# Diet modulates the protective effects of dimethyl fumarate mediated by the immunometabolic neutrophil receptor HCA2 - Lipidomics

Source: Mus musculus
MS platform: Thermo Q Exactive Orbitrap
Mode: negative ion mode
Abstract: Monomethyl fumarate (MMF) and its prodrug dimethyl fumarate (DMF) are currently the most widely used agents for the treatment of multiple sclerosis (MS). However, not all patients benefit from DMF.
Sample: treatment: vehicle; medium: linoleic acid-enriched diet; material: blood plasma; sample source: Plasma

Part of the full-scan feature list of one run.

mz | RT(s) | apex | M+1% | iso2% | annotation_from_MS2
871.692 | 887 | 2.7e6 | 60 | 15 | C49H96N2O8P-
2483.014 | 887 | 2.6e6 | 159 | - |
2551.001 | 887 | 1.9e6 | 171 | - |
847.648 | 887 | 1.6e6 | 56 | 37 |
1482.904 | 890 | 4.4e7 | 82 | 38 |
1170.290 | 890 | 2.6e6 | 142 | - |
1577.128 | 890 | 2.4e6 | - | - |
2295.569 | 890 | 1.2e6 | 139 | 107 |
730.576 | 894 | 5.9e6 | 43 | 8 | C41H82NO7P [M-H]-
1550.891 | 894 | 2.0e6 | 91 | 40 |
840.658 | 894 | 2.0e6 | 55 | 14 |
860.639 | 898 | 1.6e7 | 51 | 16 | PC 38:1, C46H90NO8P [M+HCOO]-
664.589 | 898 | 2.3e6 | 43 | - |
928.627 | 898 | 1.8e6 | 58 | 17 | C48H92NNaO12P-
618.583 | 898 | 1.5e6 | - | - |
834.624 | 902 | 6.0e6 | 44 | 14 |
638.574 | 902 | 2.1e6 | 44 | 13 |
831.661 | 905 | 4.6e7 | 52 | 15 |
899.648 | 905 | 7.4e6 | 54 | 15 |
771.639 | 905 | 7.1e6 | 49 | 14 |
967.636 | 905 | 2.9e6 | 57 | 23 |
754.576 | 905 | 2.2e6 | 51 | - | C43H82NO7P [M-H]-
1035.623 | 905 | 1.7e6 | 54 | 15 |
780.592 | 909 | 3.4e6 | 50 | 15 | C45H84NO7P [M-H]-
876.680 | 909 | 1.4e6 | 56 | - |
854.674 | 913 | 1.0e8 | 55 | 17 | C49H92NO10-
808.668 | 913 | 4.7e7 | 53 | 15 | C48H91NO8 [M-H]-
922.661 | 913 | 1.2e7 | 58 | 18 |
898.700 | 913 | 6.9e6 | 54 | 17 |
871.663 | 913 | 4.5e6 | - | - |
1102.851 | 913 | 3.6e6 | 73 | 26 |
690.605 | 913 | 3.0e6 | 53 | - |
644.599 | 913 | 2.1e6 | 49 | - |
868.688 | 913 | 1.7e6 | 58 | - |
1664.347 | 913 | 1.3e6 | - | - |
1641.335 | 913 | 1.2e6 | 90 | 47 |
844.645 | 916 | 6.5e6 | 54 | 37 |
527.447 | 916 | 5.8e6 | 37 | - |
990.649 | 916 | 2.4e6 | 60 | 19 |
756.593 | 923 | 2.3e6 | 43 | 11 | C43H84NO7P [M-H]-
828.659 | 926 | 4.7e7 | 54 | 16 |
782.653 | 926 | 2.7e7 | 49 | 14 | C46H88NO8-
896.646 | 926 | 6.0e6 | 54 | 17 |
818.631 | 926 | 4.7e6 | 54 | 42 |
872.685 | 926 | 2.9e6 | - | - |
1076.836 | 926 | 1.5e6 | 71 | 31 |
964.634 | 926 | 1.5e6 | 52 | - |
814.680 | 929 | 1.7e6 | 52 | - |
859.691 | 933 | 8.0e6 | 60 | 21 |
927.679 | 933 | 1.6e6 | 63 | 22 |
527.448 | 938 | 3.5e7 | 38 | 8 |
1496.923 | 940 | 1.5e6 | 85 | 39 |
664.627 | 943 | 1.1e7 | 46 | 11 |
710.633 | 943 | 9.1e6 | 48 | 13 | C43H84NO6-
700.604 | 943 | 2.5e6 | - | - |
871.695 | 943 | 1.8e6 | - | - |
854.676 | 947 | 1.9e6 | 53 | - |
856.690 | 947 | 1.5e6 | - | - |
782.609 | 947 | 1.4e6 | 49 | 13 | C45H86NO7P [M-H]-
674.588 | 952 | 2.3e6 | 47 | 35 |
701.607 | 952 | 1.5e6 | - | - |
638.611 | 955 | 1.3e7 | 44 | 10 |
684.617 | 955 | 9.6e6 | 47 | 12 | C41H82NO6-
845.679 | 959 | 3.5e7 | 51 | 14 | SM 41:1;O2, C46H93N2O6P [M+HCOO]-
913.666 | 959 | 6.9e6 | 56 | 16 |
844.690 | 959 | 5.3e6 | - | - |
785.655 | 959 | 4.4e6 | 51 | 13 |
981.653 | 959 | 3.5e6 | 56 | 15 |
890.696 | 959 | 3.3e6 | 54 | 18 |
1049.641 | 959 | 2.2e6 | 59 | 19 |
1117.628 | 959 | 1.8e6 | 56 | 17 |
842.675 | 975 | 2.7e7 | 54 | 16 | C48H92NO10-
796.669 | 975 | 1.3e7 | 52 | 14 | C47H91NO8 [M-H]-
874.701 | 975 | 5.7e6 | 54 | 17 |
910.663 | 975 | 4.4e6 | 55 | 20 |
832.647 | 975 | 3.7e6 | 51 | 45 |
828.696 | 975 | 3.6e6 | 53 | 17 |
859.662 | 975 | 1.9e6 | 51 | - |
942.688 | 975 | 1.4e6 | 53 | - |
782.609 | 975 | 1.4e6 | 49 | - |
756.593 | 979 | 2.8e6 | 47 | - |
698.633 | 982 | 1.9e6 | - | - | C42H84NO6-
652.627 | 985 | 2.4e6 | 48 | - |
692.622 | 991 | 3.6e7 | 48 | 12 | C43H82NO5-
646.616 | 991 | 2.1e7 | 46 | 11 | C42H80NO3-
682.593 | 991 | 6.0e6 | 49 | 36 |
709.611 | 991 | 4.5e6 | 45 | 10 |
736.648 | 991 | 1.3e6 | 55 | 16 |
758.608 | 994 | 4.6e6 | 50 | 24 |
688.602 | 998 | 1.8e6 | 48 | 35 |
652.626 | 1001 | 1.3e7 | 45 | 11 |
698.631 | 1001 | 1.0e7 | 48 | 10 |
656.576 | 1001 | 1.7e6 | 40 | 33 |
859.692 | 1004 | 7.8e7 | 54 | 16 | SM 42:1;O2, C47H95N2O6P [M+HCOO]-
666.605 | 1004 | 2.1e7 | 45 | 11 | C41H80NO5-
927.680 | 1004 | 1.5e7 | 56 | 17 | C49H97N2NaO10P-
620.599 | 1004 | 1.1e7 | 44 | 9 |
799.670 | 1004 | 9.1e6 | 53 | 15 |
995.667 | 1004 | 7.0e6 | 52 | 18 |
1063.654 | 1004 | 4.0e6 | 61 | 18 |
1131.641 | 1004 | 2.6e6 | 64 | 23 |
1674.383 | 1004 | 1.9e6 | 112 | 61 |
1199.629 | 1004 | 1.8e6 | 67 | 23 |
1742.370 | 1004 | 1.7e6 | 102 | 54 |
1810.356 | 1004 | 1.4e6 | 111 | 62 |
1267.615 | 1004 | 1.3e6 | 53 | 25 |
856.690 | 1015 | 4.9e7 | 54 | 16 |
810.684 | 1015 | 2.1e7 | 51 | 15 |
924.678 | 1015 | 7.3e6 | 57 | 20 |
846.661 | 1015 | 5.0e6 | 52 | 43 |
873.678 | 1015 | 3.0e6 | 56 | 14 |
900.716 | 1015 | 2.2e6 | 56 | - |
992.665 | 1015 | 1.9e6 | 62 | 18 |
694.637 | 1021 | 7.5e6 | 48 | 12 | C43H84NO5-
648.632 | 1021 | 4.4e6 | 46 | 11 |
684.609 | 1021 | 1.4e6 | - | - |
711.628 | 1021 | 1.3e6 | - | - |
668.623 | 1029 | 6.3e6 | 46 | 11 | C41H82NO5-
622.617 | 1029 | 3.8e6 | 43 | 10 |
658.594 | 1029 | 1.4e6 | 43 | 33 |
685.613 | 1029 | 1.3e6 | 44 | 11 |
745.616 | 1037 | 5.7e6 | 54 | 16 |
666.642 | 1040 | 2.5e7 | 47 | 11 |
712.648 | 1040 | 2.0e7 | 48 | 12 |
702.619 | 1040 | 5.8e6 | 46 | 33 |
729.638 | 1040 | 2.3e6 | 47 | 13 |
680.621 | 1043 | 1.5e7 | 48 | 11 | C42H82NO5-
634.616 | 1043 | 8.5e6 | 44 | 11 | C41H80NO3-
670.593 | 1043 | 3.0e6 | 43 | 33 |
697.612 | 1043 | 2.3e6 | 46 | 13 |
873.710 | 1046 | 1.9e6 | 50 | 15 |
870.708 | 1051 | 1.4e6 | 54 | 17 |
960.747 | 1057 | 1.9e6 | 62 | 21 |
682.639 | 1066 | 4.7e6 | 46 | 12 | C42H84NO5-
636.633 | 1066 | 2.4e6 | 46 | 10 | C41H83NO3 [M-H]-
680.658 | 1074 | 1.7e6 | 44 | 10 |
726.664 | 1074 | 1.4e6 | 50 | - | C44H88NO6-
694.637 | 1076 | 4.6e7 | 49 | 13 | C43H84NO5-
648.631 | 1076 | 2.5e7 | 48 | 11 |
684.609 | 1080 | 7.6e6 | 47 | 36 |
711.627 | 1080 | 5.2e6 | 46 | 12 |
696.654 | 1100 | 1.1e7 | 49 | 13 |
650.648 | 1100 | 5.7e6 | 48 | 11 |
686.625 | 1100 | 2.6e6 | 46 | 36 |
713.644 | 1100 | 1.9e6 | 50 | 11 |
988.779 | 1108 | 1.7e6 | 67 | 28 |
708.654 | 1111 | 3.1e6 | 50 | - |
662.649 | 1111 | 1.7e6 | 49 | - |
588.900 | 1182 | 1.4e6 | 12 | - |
1092.906 | 1196 | 1.2e6 | 76 | 29 |
876.804 | 1232 | 1.4e6 | 63 | - |
930.850 | 1248 | 1.7e6 | 65 | - |
980.866 | 1251 | 1.7e6 | 71 | 27 |
904.835 | 1251 | 1.4e6 | 65 | - |
956.865 | 1256 | 1.3e6 | 63 | - |
932.866 | 1270 | 1.9e6 | 65 | - |
958.880 | 1270 | 1.3e6 | 69 | - |
588.898 | 2202 | 1.9e6 | 9 | 4 |
656.886 | 2202 | 1.6e6 | 12 | 4 |
724.873 | 2202 | 1.5e6 | 12 | 6 |
792.860 | 2202 | 1.3e6 | 13 | 5 |
520.910 | 2206 | 1.4e6 | 11 | 4 |
